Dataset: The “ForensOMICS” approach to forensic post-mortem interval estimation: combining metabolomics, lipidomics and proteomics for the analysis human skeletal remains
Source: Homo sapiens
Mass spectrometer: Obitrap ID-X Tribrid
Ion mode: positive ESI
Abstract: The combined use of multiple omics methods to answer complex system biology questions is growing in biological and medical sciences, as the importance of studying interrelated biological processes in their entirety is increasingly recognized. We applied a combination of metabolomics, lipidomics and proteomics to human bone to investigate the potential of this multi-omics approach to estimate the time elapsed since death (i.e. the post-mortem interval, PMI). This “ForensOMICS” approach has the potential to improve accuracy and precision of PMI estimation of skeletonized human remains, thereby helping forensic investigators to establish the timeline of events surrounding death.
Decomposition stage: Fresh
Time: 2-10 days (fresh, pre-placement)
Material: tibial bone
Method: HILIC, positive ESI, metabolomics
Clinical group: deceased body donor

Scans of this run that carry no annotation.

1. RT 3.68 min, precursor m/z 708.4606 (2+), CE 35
BIG PEAKS (above 25% of base peak): 708.4586 | MID-SIZE PEAKS (5-25%): 1394.9283 / 1393.9254 / 173.4581 | SMALL PEAKS (below 5%): 1415.2469 / 613.7932 / 586.1522 / 337.6732 / 245.7970 / 183.4177 / 173.4671 / 163.0624 / 148.6865 / 144.4829 / 133.4252 / 129.2868 / 124.6295

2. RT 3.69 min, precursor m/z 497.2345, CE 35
BIG PEAKS (above 25% of base peak): 497.2344 | MID-SIZE PEAKS (5-25%): 355.0197 / 325.9459 / 319.7123 / 86.8671 / 74.9447

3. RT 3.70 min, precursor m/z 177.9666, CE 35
BIG PEAKS (above 25% of base peak): 141.8354 / 119.0485 / 91.0537 / 88.0211 / 58.0648 / 56.9849

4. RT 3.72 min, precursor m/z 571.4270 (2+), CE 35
BIG PEAKS (above 25% of base peak): 903.2327 / 711.5240 / 563.4178 / 402.9149 / 177.1110 / 173.4604 / 133.0851 | MID-SIZE PEAKS (5-25%): 214.4882 / 213.1042 / 212.3427 / 197.9117 / 188.7411 / 185.2285 / 152.6970 / 151.8628 / 147.7178 / 137.5832 / 134.0884

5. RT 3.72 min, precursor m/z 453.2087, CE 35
BIG PEAKS (above 25% of base peak): 453.2085 | MID-SIZE PEAKS (5-25%): 428.7894 / 395.3624 / 361.8133 / 322.2458 / 308.2627 / 292.1890 / 256.2947 / 214.9812 / 132.9093 / 114.0904 / 68.0341

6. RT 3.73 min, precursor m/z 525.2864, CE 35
BIG PEAKS (above 25% of base peak): 525.2863 | MID-SIZE PEAKS (5-25%): 231.2107 / 184.0723 / 89.0591 | SMALL PEAKS (below 5%): 496.3396 / 388.4754 / 162.9374 / 137.8770 / 133.0849 / 86.0961 / 75.0612

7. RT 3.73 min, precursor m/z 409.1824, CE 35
BIG PEAKS (above 25% of base peak): 409.1814 / 257.7554 / 186.1886 / 180.9631 / 100.9708

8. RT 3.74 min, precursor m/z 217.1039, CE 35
BIG PEAKS (above 25% of base peak): 217.1039 / 173.0809 / 166.0376 / 156.1376 / 85.0393 / 83.0488 / 55.0540 | MID-SIZE PEAKS (5-25%): 176.1052 / 77.9575 / 68.9344 / 65.9528

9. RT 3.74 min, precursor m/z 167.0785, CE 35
BIG PEAKS (above 25% of base peak): 167.0787 / 111.0782 / 84.9593 / 68.0491

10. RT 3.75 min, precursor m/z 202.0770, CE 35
BIG PEAKS (above 25% of base peak): 202.0767 | MID-SIZE PEAKS (5-25%): 147.3596 / 147.3503 | SMALL PEAKS (below 5%): 195.5594 / 173.4638 / 166.4233 / 148.8441 / 147.3691 / 147.3413 / 138.4685 / 108.6248 / 78.9435 / 78.1861 / 64.6269 / 61.0956 / 59.7025 / 53.8696

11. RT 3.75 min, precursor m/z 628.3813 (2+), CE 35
BIG PEAKS (above 25% of base peak): 173.4579 / 133.0851 | MID-SIZE PEAKS (5-25%): 1217.8191 / 976.7541 / 924.7092 / 598.4785 / 438.1741 / 415.2532 / 371.1003 / 366.2045 / 355.0686 / 248.5038 / 227.5291 / 176.9944 / 175.1368 / 173.6235 / 173.4671 / 151.8707

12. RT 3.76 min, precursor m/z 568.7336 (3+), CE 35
BIG PEAKS (above 25% of base peak): 1419.9938 / 1416.2106 / 1310.7241 / 1258.6500 / 1028.5811 / 551.4513 / 521.0610 / 432.1069 / 421.6710 / 324.7581 / 177.1112 / 173.4634 / 173.4555 / 147.3771 / 147.3687 / 147.3594 / 147.3518 / 147.3340

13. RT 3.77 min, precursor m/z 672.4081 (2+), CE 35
BIG PEAKS (above 25% of base peak): 367.4859 / 178.1704 / 173.4599 / 170.1803 / 164.1610 / 155.5940 / 149.6460 / 147.3893 / 147.3797 / 147.3686 / 147.3600 / 147.3490 / 147.3403 / 147.3304 / 143.4652 / 134.2859 / 133.0853 / 132.4221

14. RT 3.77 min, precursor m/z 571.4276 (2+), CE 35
BIG PEAKS (above 25% of base peak): 563.4169 / 177.1112 / 173.4631 / 133.0851 | MID-SIZE PEAKS (5-25%): 401.4947 / 332.2832 / 327.7605 / 289.0583 / 271.2014 / 269.5211 / 234.7361 / 221.1377 / 175.2506 / 164.9734 / 155.0510 / 138.4918 / 127.0174 / 124.7604

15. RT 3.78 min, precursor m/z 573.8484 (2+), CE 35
BIG PEAKS (above 25% of base peak): 489.8046 / 485.8214 / 471.7933 / 439.8164 / 421.8056 / 363.7888 / 318.7917 / 173.4581 | MID-SIZE PEAKS (5-25%): 665.9638 / 467.8093 / 460.1375 / 408.7884 / 397.7939 / 381.7985 / 337.0413 / 330.3915 / 325.8101 / 291.8036

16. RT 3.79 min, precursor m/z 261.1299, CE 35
BIG PEAKS (above 25% of base peak): 261.1297 | MID-SIZE PEAKS (5-25%): 220.9580 / 155.0455 / 142.9254 / 120.9665 / 111.9766 / 101.8689

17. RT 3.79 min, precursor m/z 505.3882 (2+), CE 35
BIG PEAKS (above 25% of base peak): 362.2218 / 177.1112 / 173.4632 / 133.0851 | MID-SIZE PEAKS (5-25%): 591.3593 / 530.5948 / 521.0956 / 409.9655 / 299.7231 / 271.1299 / 221.1372 / 209.8664 / 202.8385 / 196.7128 / 169.2074 / 164.8890 / 142.5726 / 117.0907

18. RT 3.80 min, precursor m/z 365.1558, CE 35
BIG PEAKS (above 25% of base peak): 346.7057 / 280.1941 / 208.8808 / 83.9558

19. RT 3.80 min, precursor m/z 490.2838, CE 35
BIG PEAKS (above 25% of base peak): 328.2042 / 326.0766 / 319.1890 / 266.0327 / 166.9478 / 89.0594

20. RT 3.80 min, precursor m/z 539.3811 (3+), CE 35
BIG PEAKS (above 25% of base peak): 1113.5153 / 445.9365 / 289.8641 / 270.7321 / 231.4411 / 214.5658 / 200.8313 / 177.1110 / 173.4586 / 151.7540 / 147.4271 / 147.3874 / 147.3798 / 147.3714 / 147.3635 / 147.3553 / 147.3466 / 147.3388

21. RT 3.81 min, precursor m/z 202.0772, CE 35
BIG PEAKS (above 25% of base peak): 202.0768 | MID-SIZE PEAKS (5-25%): 173.4600 | SMALL PEAKS (below 5%): 180.3595 / 132.1850 / 112.2781 / 80.8478 / 77.3569 / 75.3079 / 53.5058

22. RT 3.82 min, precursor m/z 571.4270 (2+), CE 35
BIG PEAKS (above 25% of base peak): 177.1111 / 173.4647 / 173.4552 / 133.0851 | MID-SIZE PEAKS (5-25%): 1047.1823 / 689.6387 / 660.6809 / 602.1545 / 563.4142 / 428.2593 / 221.1373 / 183.1578 / 162.8487 / 156.0103 / 149.0854 / 138.3544 / 131.0694 / 108.2436

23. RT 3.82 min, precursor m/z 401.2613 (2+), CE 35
BIG PEAKS (above 25% of base peak): 785.2728 / 744.3604 / 173.4645 / 173.4554 / 133.0854 / 89.0592 | MID-SIZE PEAKS (5-25%): 640.5832 / 445.6584 / 440.7840 / 394.4880 / 212.6839 / 191.1090 / 184.9473 / 177.1113 / 172.2902 / 152.5069 / 135.7876 / 128.2867

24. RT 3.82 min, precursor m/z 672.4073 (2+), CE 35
BIG PEAKS (above 25% of base peak): 173.4631 / 133.0852 | MID-SIZE PEAKS (5-25%): 836.1547 / 698.7498 / 659.2524 / 644.6314 / 595.2856 / 396.3629 / 372.4655 / 370.6368 / 294.4782 / 249.4505 / 226.9133 / 204.2810 / 203.4184 / 171.6385 / 154.4229 / 153.5496

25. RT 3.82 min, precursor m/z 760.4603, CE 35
BIG PEAKS (above 25% of base peak): 743.4356 / 466.4568 / 418.9961 / 133.0851 / 122.9386 / 115.8540 / 108.8987 / 105.0693 / 91.0374 / 89.0592

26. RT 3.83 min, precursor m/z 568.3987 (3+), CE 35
BIG PEAKS (above 25% of base peak): 551.4497 / 173.4644 / 173.4551 | MID-SIZE PEAKS (5-25%): 850.5916 / 527.1992 / 461.0987 / 423.2258 / 315.4772 / 301.6956 / 298.4824 / 273.1536 / 221.1370 / 209.7976 / 207.7526 / 198.7536 / 177.1112 / 175.2126

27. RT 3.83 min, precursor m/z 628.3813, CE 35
BIG PEAKS (above 25% of base peak): 549.1964 / 415.2508 / 355.0679 / 327.3950 / 311.7778 / 196.0478 / 189.2275 / 176.2041 / 133.0853 / 101.0921 / 89.0592

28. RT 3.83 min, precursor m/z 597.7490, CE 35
BIG PEAKS (above 25% of base peak): 546.0606 / 528.1374 / 477.4245 / 378.3718 / 360.8941 / 360.8277 / 302.6726 / 247.2467 / 206.2273 / 177.1114 / 154.0683 / 133.0850 / 129.9857 / 93.0306 / 89.0592 / 84.0791

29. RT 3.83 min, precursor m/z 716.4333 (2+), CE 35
BIG PEAKS (above 25% of base peak): 1360.1110 / 1290.1703 / 978.8787 / 811.4394 / 794.8053 / 699.4045 / 594.2650 / 589.0579 / 448.2711 / 337.6730 / 220.9131 / 193.8792 / 173.4602 / 147.3652 / 147.3544 / 147.3463 / 133.0850 / 130.2059

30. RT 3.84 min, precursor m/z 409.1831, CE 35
BIG PEAKS (above 25% of base peak): 371.8759 / 158.1505 / 97.0628 / 90.9619 / 73.0230

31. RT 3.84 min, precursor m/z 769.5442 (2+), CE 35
BIG PEAKS (above 25% of base peak): 173.4645 / 173.4548 / 133.0851 | MID-SIZE PEAKS (5-25%): 1180.7002 / 916.1426 / 718.9824 / 521.5436 / 403.6028 / 339.8700 / 272.7781 / 268.9019 / 262.2907 / 252.4041 / 177.1111 / 168.8056

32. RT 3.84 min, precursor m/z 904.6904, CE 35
BIG PEAKS (above 25% of base peak): 784.0425 / 664.4886 / 389.9308 / 341.3951 / 333.9865 / 206.9745 / 133.0855 / 122.0841 / 117.9253 / 115.9628 / 109.0722 / 107.9078

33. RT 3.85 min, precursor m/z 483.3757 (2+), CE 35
BIG PEAKS (above 25% of base peak): 892.9755 / 694.9892 / 360.2907 / 284.1771 / 283.1736 / 244.7676 / 173.4633 / 133.0852 | MID-SIZE PEAKS (5-25%): 249.7090 / 188.5969 / 138.3996 / 128.8985 / 126.3250 / 109.8029 / 108.1532

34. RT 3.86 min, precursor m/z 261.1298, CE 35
BIG PEAKS (above 25% of base peak): 261.1302 / 249.8986 / 222.6498 / 211.8817 / 177.4605 / 173.4651 / 173.4556 / 166.3369 / 151.4399 / 103.2888 / 100.2872 / 89.4702 / 84.3784 / 75.5463 / 60.1619 / 55.6210 / 55.3591

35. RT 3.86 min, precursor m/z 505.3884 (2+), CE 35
BIG PEAKS (above 25% of base peak): 223.1068 / 221.1369 / 195.1118 / 177.1114 / 173.4630 / 136.0750 / 133.0852 | MID-SIZE PEAKS (5-25%): 812.5809 / 703.0619 / 547.3290 / 496.8739 / 447.3876 / 447.2206 / 414.5780 / 397.2435 / 362.2231 / 247.6914 / 199.1245

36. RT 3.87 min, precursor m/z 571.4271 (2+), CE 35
BIG PEAKS (above 25% of base peak): 177.1112 / 173.4568 / 133.0851 | MID-SIZE PEAKS (5-25%): 817.9454 / 793.0573 / 551.0820 / 532.9424 / 428.7615 / 428.2613 / 303.7182 / 258.1950 / 224.1717 / 221.1368 / 205.9272 / 199.1244 / 173.4675 / 170.8297 / 161.8391

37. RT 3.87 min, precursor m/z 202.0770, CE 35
BIG PEAKS (above 25% of base peak): 202.0768 | SMALL PEAKS (below 5%): 106.0554 / 66.0336

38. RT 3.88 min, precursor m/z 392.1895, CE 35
BIG PEAKS (above 25% of base peak): 392.1897 | MID-SIZE PEAKS (5-25%): 374.1792 / 151.0956 | SMALL PEAKS (below 5%): 337.1479 / 337.0676 / 208.1049 / 113.9605 / 98.8622 / 91.0270 / 89.0591 / 77.9828

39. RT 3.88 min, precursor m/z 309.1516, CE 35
BIG PEAKS (above 25% of base peak): 309.1525 / 173.4667 / 173.4575 / 59.0488 | MID-SIZE PEAKS (5-25%): 213.3851 / 191.6364 / 117.0905 / 110.6481 / 99.7147 / 90.4740 / 77.2391 / 61.8516 / 60.7452

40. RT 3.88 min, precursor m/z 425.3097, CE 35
BIG PEAKS (above 25% of base peak): 207.8113 / 176.1941 / 141.8371 / 119.9607 / 102.9269 / 97.0894 / 92.8568

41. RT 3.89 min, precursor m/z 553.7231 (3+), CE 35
BIG PEAKS (above 25% of base peak): 371.1001 / 173.4586 | MID-SIZE PEAKS (5-25%): 1498.3239 / 1396.8401 / 544.1829 / 389.5371 / 355.0682 / 354.8604 / 320.3387 / 173.4678 / 152.2308 / 144.9806

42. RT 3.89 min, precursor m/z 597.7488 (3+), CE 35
BIG PEAKS (above 25% of base peak): 580.4860 / 173.4652 / 173.4559 | MID-SIZE PEAKS (5-25%): 1715.1786 / 1441.6359 / 1373.8005 / 1070.5240 / 895.2981 / 873.5990 / 684.6123 / 538.3826 / 480.6470 / 470.1932 / 341.7747 / 306.1627 / 292.3726 / 254.4076 / 177.1114

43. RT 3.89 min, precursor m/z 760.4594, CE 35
BIG PEAKS (above 25% of base peak): 424.9796 / 320.8236 / 247.0453 / 205.0080 / 177.1120 / 105.0693 / 101.9919 / 89.0592

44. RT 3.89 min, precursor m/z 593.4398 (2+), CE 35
BIG PEAKS (above 25% of base peak): 295.5440 / 249.7392 / 184.2440 / 173.4652 / 173.4579 / 163.7519 / 147.7265 / 147.3869 / 147.3682 / 147.3585 / 147.3486 / 147.3389 / 147.2673 / 133.0851 | MID-SIZE PEAKS (5-25%): 117.3295

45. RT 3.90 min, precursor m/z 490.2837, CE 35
BIG PEAKS (above 25% of base peak): 469.3706 / 373.9980 / 171.1966 / 166.0834 / 89.0590

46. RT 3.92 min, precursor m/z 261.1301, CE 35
BIG PEAKS (above 25% of base peak): 261.1299 / 249.0350 / 156.1119 / 129.0243 / 109.8555 / 84.9228 / 76.9726 / 71.0732

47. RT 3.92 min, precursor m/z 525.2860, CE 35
BIG PEAKS (above 25% of base peak): 525.2869 / 89.0592 | MID-SIZE PEAKS (5-25%): 468.5062 / 429.9397 / 386.3507 / 330.8654 / 226.0731 / 184.0729 / 94.0732 / 81.9187

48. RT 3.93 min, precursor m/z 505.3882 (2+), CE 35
BIG PEAKS (above 25% of base peak): 503.3051 / 362.2206 / 221.1375 / 177.1113 / 173.4653 / 173.4555 / 136.0750 / 133.0852 | MID-SIZE PEAKS (5-25%): 692.2224 / 407.3897 / 261.1648 / 239.6206 / 235.6312 / 195.1111 / 193.2307 / 167.0150 / 156.6607 / 129.5168

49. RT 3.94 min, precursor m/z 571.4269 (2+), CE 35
BIG PEAKS (above 25% of base peak): 563.4169 / 428.7629 / 177.1114 / 173.4657 / 173.4565 / 133.0853 | MID-SIZE PEAKS (5-25%): 734.7374 / 720.0302 / 568.3516 / 376.0193 / 368.4574 / 341.9990 / 312.5450 / 283.1744 / 275.8475 / 252.8691 / 244.6607 / 183.6450

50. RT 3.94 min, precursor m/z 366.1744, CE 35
BIG PEAKS (above 25% of base peak): 366.1741 | SMALL PEAKS (below 5%): 348.1652 / 277.3357 / 210.0949 / 209.2619 / 198.1537 / 153.0277 / 80.0950 / 78.8970 / 78.0597 / 76.9015

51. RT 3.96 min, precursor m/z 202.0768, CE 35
BIG PEAKS (above 25% of base peak): 202.0767 | SMALL PEAKS (below 5%): 191.9146 / 84.1147 / 74.9322

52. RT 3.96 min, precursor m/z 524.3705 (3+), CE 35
BIG PEAKS (above 25% of base peak): 524.3687 / 184.0722 | MID-SIZE PEAKS (5-25%): 507.4223 / 506.3580 / 173.4593 | SMALL PEAKS (below 5%): 1174.9712 / 831.1949 / 733.3315 / 644.7728 / 498.0383 / 348.2068 / 271.4571 / 247.4351 / 227.9162 / 221.1359 / 193.8233 / 177.1108 / 133.0851

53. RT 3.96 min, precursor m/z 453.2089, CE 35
BIG PEAKS (above 25% of base peak): 453.2079 / 405.8793 / 395.3620 / 378.3616 / 253.1975 / 221.7521

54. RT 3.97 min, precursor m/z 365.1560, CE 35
BIG PEAKS (above 25% of base peak): 330.2577 / 106.9870 / 96.0372

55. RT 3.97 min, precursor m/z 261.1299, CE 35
BIG PEAKS (above 25% of base peak): 261.1299 / 173.4585 | MID-SIZE PEAKS (5-25%): 176.8008 / 158.7940 / 134.0641 / 132.1947 / 101.4982 / 97.4471 / 87.5341 / 87.1354 / 86.5069 / 83.7326 / 82.3368 / 69.8256 / 68.7553 / 59.3084 / 57.8012

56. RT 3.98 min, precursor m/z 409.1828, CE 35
BIG PEAKS (above 25% of base peak): 409.1818 / 356.8802 / 260.7942 / 247.9351 / 73.9622 / 69.0484

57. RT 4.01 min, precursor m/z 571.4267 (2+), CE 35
BIG PEAKS (above 25% of base peak): 221.1372 / 177.1115 / 173.4589 / 133.0852 | MID-SIZE PEAKS (5-25%): 901.3635 / 723.3510 / 720.0500 / 675.0770 / 609.3861 / 588.3662 / 446.6223 / 428.7610 / 347.8642 / 267.6173 / 239.8614 / 216.2029 / 199.1242 / 195.1218

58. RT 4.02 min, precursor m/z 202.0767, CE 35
BIG PEAKS (above 25% of base peak): 202.0768 | SMALL PEAKS (below 5%): 115.9080 / 105.9029 / 97.9960

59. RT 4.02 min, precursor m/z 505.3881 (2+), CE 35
BIG PEAKS (above 25% of base peak): 362.2210 / 221.1376 / 177.1113 / 173.4609 / 133.0852 | MID-SIZE PEAKS (5-25%): 926.1451 / 788.9104 / 547.3288 / 503.3032 / 414.9123 / 380.5720 / 371.2368 / 307.7395 / 234.2545 / 219.7234 / 192.5652 / 138.3110 / 102.1020

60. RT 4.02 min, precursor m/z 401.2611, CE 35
BIG PEAKS (above 25% of base peak): 205.9886 / 157.0979 / 133.0855 / 106.9408 / 106.0566 / 89.0590

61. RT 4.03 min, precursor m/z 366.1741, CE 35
BIG PEAKS (above 25% of base peak): 366.1742 | MID-SIZE PEAKS (5-25%): 352.7391 / 311.8151 / 194.9867 / 143.0833

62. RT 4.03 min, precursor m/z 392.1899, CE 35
BIG PEAKS (above 25% of base peak): 392.1899 / 147.3620 / 147.3534 | MID-SIZE PEAKS (5-25%): 233.6917 / 173.4580 / 147.3728 / 147.3443 / 121.3513 / 97.2468 / 83.8510

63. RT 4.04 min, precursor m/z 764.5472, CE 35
BIG PEAKS (above 25% of base peak): 102.1020 | MID-SIZE PEAKS (5-25%): 645.6273 / 525.5975 / 353.1021 | SMALL PEAKS (below 5%): 317.6693 / 215.9474 / 188.9021 / 173.8224 / 160.0476

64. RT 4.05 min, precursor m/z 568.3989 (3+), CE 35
BIG PEAKS (above 25% of base peak): 551.4487 / 173.4664 / 173.4568 | MID-SIZE PEAKS (5-25%): 1630.3676 / 1312.1373 / 319.6362 / 301.2721 / 280.0886 / 254.1412 / 209.8284 / 199.1245 / 196.0299 / 195.4407 / 179.3804 / 177.1113 / 174.9664 / 170.4870 / 167.4493

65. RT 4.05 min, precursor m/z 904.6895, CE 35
BIG PEAKS (above 25% of base peak): 820.4005 / 663.9277 / 446.3367 / 407.3357 / 377.4035 / 284.2232 / 195.0832 / 178.1019 / 163.1890 / 151.8122 / 151.0786 / 125.8749 / 119.9599 / 114.9814 / 102.9578 / 102.1020

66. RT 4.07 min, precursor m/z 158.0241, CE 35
BIG PEAKS (above 25% of base peak): 148.1243 / 145.1232 / 122.9449 / 94.0258 | MID-SIZE PEAKS (5-25%): 121.0529 / 104.0446

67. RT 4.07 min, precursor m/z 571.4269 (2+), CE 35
BIG PEAKS (above 25% of base peak): 177.1114 / 173.4628 / 133.0852 | MID-SIZE PEAKS (5-25%): 1119.5962 / 909.2308 / 893.4996 / 589.3978 / 431.8855 / 417.8081 / 386.5749 / 376.4950 / 337.8999 / 300.0025 / 211.3723 / 191.8332 / 174.5395 / 170.6205 / 155.0978

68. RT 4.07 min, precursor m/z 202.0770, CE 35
BIG PEAKS (above 25% of base peak): 202.0767 | MID-SIZE PEAKS (5-25%): 147.3657 / 147.3557 | SMALL PEAKS (below 5%): 173.4644 / 173.4579 / 147.5408 / 147.3460 / 147.3359 / 124.9430 / 103.8293 / 79.7263 / 75.3261 / 74.2759 / 69.7168 / 68.3096 / 67.2744 / 56.5642 / 56.0633

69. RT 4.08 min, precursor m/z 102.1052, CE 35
BIG PEAKS (above 25% of base peak): 102.1020 / 85.0755 / 60.0804 | MID-SIZE PEAKS (5-25%): 60.0553

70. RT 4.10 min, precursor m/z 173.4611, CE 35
BIG PEAKS (above 25% of base peak): 135.9260 / 120.1287 / 115.0099 / 93.1059 / 85.0280 / 76.1081 / 57.0670

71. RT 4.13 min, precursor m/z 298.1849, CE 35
BIG PEAKS (above 25% of base peak): 146.9287 / 87.0436 / 73.8868 / 71.9911 / 60.0112

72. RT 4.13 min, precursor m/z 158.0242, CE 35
BIG PEAKS (above 25% of base peak): 143.0723 / 134.8233 / 98.8516 / 92.0382

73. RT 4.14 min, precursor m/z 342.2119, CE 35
BIG PEAKS (above 25% of base peak): 263.0873 / 250.1946 / 202.2576 / 151.9468 / 97.9352

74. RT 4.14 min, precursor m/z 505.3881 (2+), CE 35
BIG PEAKS (above 25% of base peak): 362.2222 / 177.1114 / 173.4635 / 133.0852 | MID-SIZE PEAKS (5-25%): 701.5872 / 681.3077 / 558.8239 / 547.3318 / 362.7226 / 243.2668 / 243.1505 / 232.2532 / 221.1378 / 173.4560 / 147.3718 / 147.3610 / 147.3508 / 147.3417
